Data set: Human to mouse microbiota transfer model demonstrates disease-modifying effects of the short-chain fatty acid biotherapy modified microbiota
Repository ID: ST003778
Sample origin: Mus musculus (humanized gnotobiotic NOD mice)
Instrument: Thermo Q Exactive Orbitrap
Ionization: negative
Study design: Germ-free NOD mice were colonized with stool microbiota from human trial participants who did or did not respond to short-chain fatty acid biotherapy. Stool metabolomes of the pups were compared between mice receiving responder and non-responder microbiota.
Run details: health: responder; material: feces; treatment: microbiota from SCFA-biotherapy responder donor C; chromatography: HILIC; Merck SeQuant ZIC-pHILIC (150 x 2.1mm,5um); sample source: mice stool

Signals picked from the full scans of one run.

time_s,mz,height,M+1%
792,394.059,3.0e5,-
792,179.030,2.5e5,-
792,195.992,2.5e5,-
793,229.083,7.1e5,-
793,428.142,6.4e5,-
793,256.059,4.2e5,-
793,285.109,4.1e5,-
793,297.085,2.3e5,-
793,305.088,2.5e6,15
793,173.093,6.0e5,-
793,319.134,3.1e5,-
794,767.146,6.1e5,-
794,222.915,5.0e5,-
794,400.146,3.4e5,-
794,401.072,3.0e5,-
794,365.135,3.0e5,-
794,314.101,2.3e5,-
795,383.571,9.4e5,30
795,244.046,8.0e5,-
795,299.136,3.9e5,-
795,634.106,3.0e5,-
795,242.078,2.7e5,-
796,397.161,2.6e5,-
797,327.117,3.8e5,-
797,195.076,2.4e5,-
798,318.130,2.0e6,-
798,174.077,1.1e6,-
798,255.043,5.6e5,41
798,221.012,4.0e5,-
799,335.123,4.5e5,-
799,222.070,3.7e5,-
799,125.024,3.6e5,-
800,383.069,2.0e6,-
800,115.004,4.2e5,-
800,194.032,4.0e5,-
800,768.147,3.3e5,-
803,137.987,4.8e5,-
803,314.144,4.3e5,-
803,330.081,2.9e5,-
803,399.151,2.4e5,-
804,207.030,1.6e6,-
804,308.099,1.2e6,15
804,207.066,3.4e5,-
804,165.055,3.2e5,-
804,224.056,2.1e6,13
804,257.114,1.5e6,-
804,247.082,1.4e6,-
804,365.051,2.4e5,-
804,345.142,2.2e5,-
805,418.147,7.1e5,-
805,189.077,4.4e5,-
805,289.071,3.1e5,-
806,224.093,4.6e5,-
806,279.096,3.2e5,-
806,236.056,3.0e5,-
807,224.020,3.1e5,-
807,140.966,2.5e5,-
808,364.049,1.1e6,-
808,235.046,3.8e5,-
808,263.112,2.5e5,-
809,194.082,4.8e5,-
809,260.054,3.1e5,-
810,334.077,1.8e6,14
810,366.046,5.9e5,-
810,159.066,3.5e5,-
811,163.025,6.6e5,-
811,306.106,5.2e5,-
811,405.150,2.4e5,-
811,325.116,2.3e5,-
812,284.125,2.6e6,-
812,241.130,1.8e6,11
812,226.083,7.3e5,-
813,271.130,5.0e5,-
813,324.117,4.8e5,-
813,273.146,4.6e5,-
813,274.056,2.9e5,-
813,321.168,2.6e5,-
813,356.156,2.4e5,-
813,266.069,2.2e5,-
814,187.061,6.0e5,-
814,220.082,5.3e5,-
815,226.072,8.1e5,-
815,355.149,5.5e5,-
815,195.008,4.6e5,-
815,276.128,4.0e5,-
815,89.024,3.6e5,-
815,217.017,2.9e5,-
815,94.029,4.6e5,-
815,362.133,4.3e5,27
815,285.128,3.6e5,-
815,237.124,2.6e5,-
815,264.054,2.3e5,-
815,407.157,2.2e5,-
816,334.001,2.4e5,-
817,251.077,1.2e6,-
818,301.104,2.1e6,-
818,294.008,5.8e5,-
818,375.140,2.6e5,-
819,212.056,1.3e6,-
819,377.094,2.7e5,-
819,390.151,2.2e5,-
820,245.093,3.5e5,-
820,264.109,2.9e5,-
821,228.036,1.8e6,-
821,250.045,7.0e5,-
821,355.113,7.0e5,-
821,363.166,6.3e5,21
821,238.083,5.0e5,-
821,107.049,2.9e5,-
821,274.092,2.5e5,-
822,358.055,3.8e5,-
822,302.107,3.2e5,-
822,215.032,2.8e5,-
822,148.061,2.5e5,-
822,272.026,2.3e5,-
822,167.059,2.3e5,-
823,182.997,2.1e6,-
823,154.018,5.7e5,-
823,174.041,4.8e5,-
823,209.045,4.2e5,-
823,222.019,3.4e5,-
823,130.051,3.1e5,-
824,368.041,5.1e5,-
824,456.173,4.8e5,-
824,219.087,3.3e5,-
824,123.069,2.8e5,-
825,272.089,1.2e6,-
825,333.131,3.9e5,-
825,264.073,2.4e5,-
825,292.104,2.3e5,-
825,662.100,2.3e5,-
826,296.076,8.9e5,34
826,286.105,7.5e5,-
826,327.131,2.3e5,-
826,139.023,1.4e6,12
827,197.012,3.4e5,-
828,327.087,2.0e6,19
828,343.061,2.5e5,-
828,459.172,2.3e5,-
829,516.101,5.1e5,-
829,409.135,3.7e5,-
830,163.040,4.5e5,-
831,239.115,1.3e6,-
831,196.062,5.8e5,-
831,182.057,4.8e5,-
831,152.035,3.3e5,-
831,203.104,3.2e5,-
831,250.082,2.4e5,-
832,110.976,4.9e5,-
832,1033.206,2.9e5,51
832,516.602,2.5e5,-
833,275.089,4.8e5,-
833,343.732,3.1e5,-
833,335.094,2.3e5,-
834,270.109,1.4e6,14
834,274.081,2.9e5,-
834,303.054,2.4e5,-
834,310.093,2.3e5,-
836,230.013,4.3e5,-
837,181.072,9.3e5,-
837,292.091,2.3e5,-
837,255.070,1.2e6,-
837,146.041,2.3e5,-
838,242.114,5.4e5,-
838,371.157,3.2e5,-
838,210.077,2.8e5,-
839,299.136,1.2e6,16
839,415.181,4.7e5,-
840,224.068,7.8e5,-
841,176.056,5.5e5,-
841,501.095,2.9e5,47
842,341.134,2.9e5,-
844,318.096,1.9e6,13
844,333.028,7.0e5,-
844,223.025,3.6e5,-
844,161.999,3.3e5,-
844,202.035,3.1e5,-
844,269.126,2.6e5,-
844,185.057,2.2e5,-
845,171.006,6.9e5,-
845,190.051,5.6e5,-
846,231.051,5.3e5,-
846,146.061,4.0e5,-
846,192.993,2.8e5,-
846,391.135,2.5e5,-
847,175.061,4.0e5,-
848,203.067,1.7e6,-
848,294.083,1.1e6,17
848,313.056,4.0e5,-
848,222.098,4.5e5,-
849,219.051,7.1e5,-
849,251.140,2.7e5,-
850,233.067,4.3e5,-
850,379.105,2.2e5,-
851,209.066,4.9e5,-
851,295.130,4.8e5,-
852,261.109,1.0e6,-
852,250.093,5.4e5,-
852,203.056,4.8e5,-
852,335.146,4.2e5,-
853,288.120,8.8e5,17
854,311.122,3.9e5,-
854,283.105,2.3e5,-
854,404.130,2.2e5,-
855,487.305,1.4e6,-
855,231.098,6.8e5,-
855,207.992,4.6e5,-
855,164.011,3.0e5,-
856,281.125,1.2e6,-
856,157.014,6.2e5,-
856,329.030,5.5e5,-
856,269.114,5.0e5,-
856,146.061,3.8e5,-
856,314.086,3.4e5,-
856,215.067,2.8e5,-
856,424.183,2.6e5,-
856,158.046,2.2e5,-
857,245.043,5.9e5,-
857,139.003,3.0e5,-
857,146.056,2.4e5,-
858,319.115,5.0e5,-
858,289.051,2.8e5,-
858,344.006,2.6e5,-
858,250.039,2.5e5,-
859,98.967,6.6e5,-
859,509.093,6.1e5,31
859,392.194,5.7e5,-
859,208.020,5.2e5,-
859,174.077,5.1e5,-
859,182.993,4.4e5,-
859,377.168,4.8e5,-
859,293.100,4.8e5,-
859,488.308,4.3e5,-
859,85.029,4.3e5,-
860,218.067,1.8e6,10
860,489.302,5.1e5,-
860,374.156,3.3e5,-
861,96.970,1.7e6,-
861,89.024,8.7e5,-
861,320.044,6.1e5,-
861,107.522,3.7e5,-
862,428.167,2.5e5,-
862,222.042,2.5e5,-
863,274.105,1.5e6,11
863,274.128,4.0e5,-
863,357.141,3.0e5,-
863,216.035,2.7e5,-
863,167.035,2.4e5,-
863,382.198,2.3e5,-
864,256.094,6.3e5,-
864,332.146,5.2e5,-
864,154.998,2.2e5,-
865,194.032,7.7e5,22
865,254.078,2.8e5,-
866,170.046,5.4e5,-
866,182.057,3.7e5,-
866,414.162,2.4e5,-
867,196.028,1.5e6,-
867,217.054,1.4e6,-
867,262.057,6.2e5,-
867,171.030,3.5e5,-
867,336.073,3.4e5,-
867,311.099,3.1e5,-
867,277.140,3.0e5,-
867,138.067,2.3e5,-
867,214.034,2.2e5,-
868,144.066,7.1e5,-
868,286.059,6.7e5,-
868,231.070,3.3e5,-
868,1064.831,2.6e5,-
868,310.114,2.4e5,-
869,201.124,2.3e5,-
869,464.214,2.2e5,-
869,118.051,2.2e6,-
869,341.109,2.1e6,13
869,205.071,8.5e5,-
869,311.056,6.8e5,-
869,173.045,5.1e5,-
869,146.024,3.3e5,-
869,406.073,3.1e5,-
869,239.077,3.0e5,-
869,470.146,2.6e5,-
869,315.071,2.2e5,-
870,90.971,1.1e6,-
870,238.039,9.2e5,-
870,249.097,7.8e5,-
870,383.099,3.5e5,-
870,218.056,2.2e5,-
870,269.088,2.2e5,-
871,237.061,7.9e5,-
871,123.061,5.4e5,-
871,206.067,4.0e5,-
871,187.025,3.2e5,-
871,157.062,2.4e5,-
872,362.109,9.5e5,-
872,153.017,6.6e5,-
872,267.029,3.8e5,-
872,288.071,2.9e5,-
873,255.051,1.1e6,-
873,244.082,5.6e5,-
873,226.083,3.7e5,-
873,501.144,3.1e5,-
873,298.115,2.9e5,-
873,315.054,2.8e5,-
873,232.028,2.3e5,-
874,242.052,1.5e6,-
874,260.077,8.9e5,-
874,121.029,7.6e5,-
874,278.088,6.2e5,-
874,273.073,3.0e5,-
874,155.035,2.4e5,-
874,303.018,2.3e5,-
875,141.017,1.3e6,-
875,452.141,3.4e5,-
875,301.104,3.2e5,-
875,163.073,2.5e5,-
875,343.125,2.3e5,-
875,114.028,2.3e5,-
876,270.061,8.6e5,-
876,227.023,3.8e5,-
876,245.028,3.1e5,-
876,258.109,2.7e5,-
877,164.072,1.0e6,-
877,248.077,9.8e5,-
877,225.007,8.1e5,-
877,130.062,4.9e5,-
877,286.106,4.1e5,-
877,166.022,3.7e5,-
877,215.024,3.1e5,-
877,278.034,2.4e5,-
877,291.156,2.4e5,-
877,360.122,2.4e5,-
877,156.066,2.2e5,-
878,367.105,1.0e6,-
878,225.061,4.4e5,-
878,247.046,4.1e5,-
878,145.050,3.5e5,-
878,316.067,3.0e5,-
878,261.061,2.9e5,-
878,228.099,2.5e5,-
878,382.101,2.2e5,-
879,285.028,5.1e5,-
879,210.040,4.8e5,-
879,269.066,3.5e5,-
879,266.088,3.4e5,-
879,383.157,3.0e5,-
879,314.135,2.0e6,-
879,87.008,4.5e5,-
879,394.172,3.6e5,-
879,360.093,2.2e5,-
880,425.167,2.3e5,-
881,200.056,1.5e6,-
881,223.109,9.4e5,-
881,206.057,9.0e5,-
881,1003.199,5.0e5,47
881,333.728,3.7e5,-
881,257.078,3.5e5,-
881,277.056,3.0e5,-
881,416.119,2.4e5,-
881,324.093,2.3e5,-
882,202.083,1.2e6,-
882,187.109,1.0e6,-
882,170.976,2.7e5,-
882,225.040,2.4e5,-
882,345.098,2.4e5,-
883,501.095,8.0e5,51
883,446.178,3.2e5,-
883,614.191,2.4e5,-
884,315.131,2.2e6,18
884,327.114,2.9e5,-
884,194.039,2.7e5,-
884,354.104,2.3e5,-
885,204.051,1.3e6,-
885,173.057,6.7e5,-
885,186.051,3.7e5,-
885,361.124,3.5e5,-
886,299.041,9.3e5,-
886,222.991,5.0e5,-
886,325.034,4.0e5,-
886,92.047,3.0e5,-
886,153.055,2.9e5,-
886,319.066,2.7e5,-
887,88.040,2.1e6,-
887,276.072,7.1e5,-
887,279.017,2.7e5,-
887,225.099,2.5e5,-
888,172.061,2.8e5,-
889,146.027,7.9e5,-
889,259.082,7.4e5,-
889,182.046,7.2e5,-
889,184.061,4.1e5,-
889,330.099,3.2e5,-
889,334.061,2.7e5,-
889,287.034,2.2e5,-
890,234.062,2.4e6,-
890,271.057,1.8e6,-
890,228.051,5.3e5,-
890,299.079,2.3e5,-
890,326.109,1.8e6,-
890,146.036,1.0e6,-
